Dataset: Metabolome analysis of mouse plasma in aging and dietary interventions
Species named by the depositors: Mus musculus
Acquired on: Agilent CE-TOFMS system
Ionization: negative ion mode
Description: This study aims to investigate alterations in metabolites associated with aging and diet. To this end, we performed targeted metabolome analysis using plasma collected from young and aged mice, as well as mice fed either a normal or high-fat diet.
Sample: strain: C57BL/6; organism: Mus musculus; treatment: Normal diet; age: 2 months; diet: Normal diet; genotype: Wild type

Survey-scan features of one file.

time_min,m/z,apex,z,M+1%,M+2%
19.44,119.326,2.9e4,-,-,-
19.45,59.240,5.6e4,-,-,-
19.46,105.021,3.5e4,-,-,-
19.48,119.440,2.2e4,-,-,-
19.49,59.495,2.3e4,-,-,-
19.51,59.222,6.4e4,-,-,-
19.53,119.452,2.2e4,-,-,-
19.55,59.293,5.2e4,-,-,-
19.56,59.392,3.1e4,-,-,-
19.57,119.236,4.1e4,-,-,-
19.63,59.231,6.4e4,-,-,-
19.63,105.018,3.6e4,-,-,-
19.63,59.478,3.0e4,-,-,-
19.68,59.392,3.1e4,-,-,-
19.76,59.276,5.0e4,-,-,-
19.81,59.303,4.3e4,-,-,-
19.81,105.018,3.6e4,-,-,-
19.81,119.313,3.1e4,-,-,-
19.81,59.436,3.0e4,-,-,-
19.83,119.199,5.5e4,-,-,-
19.90,105.021,3.6e4,-,-,-
19.93,119.326,2.9e4,-,-,-
20.04,105.018,3.6e4,1,5,-
20.05,59.222,6.5e4,-,-,-
20.05,119.204,5.6e4,-,-,-
20.05,119.242,4.1e4,-,-,-
20.12,119.301,3.1e4,-,-,-
20.14,59.240,5.6e4,-,-,-
20.14,59.495,2.2e4,-,-,-
20.16,119.236,4.1e4,-,-,-
20.16,59.392,3.1e4,-,-,-
20.20,119.313,3.2e4,-,-,-
20.22,59.276,5.2e4,-,-,-
20.22,105.021,3.6e4,-,-,-
20.39,119.452,2.1e4,-,-,-
20.43,59.541,2.0e4,-,-,-
20.54,119.440,2.4e4,-,-,-
20.56,59.509,2.4e4,-,-,-
20.58,59.436,2.8e4,-,-,-
20.59,119.242,4.0e4,-,-,-
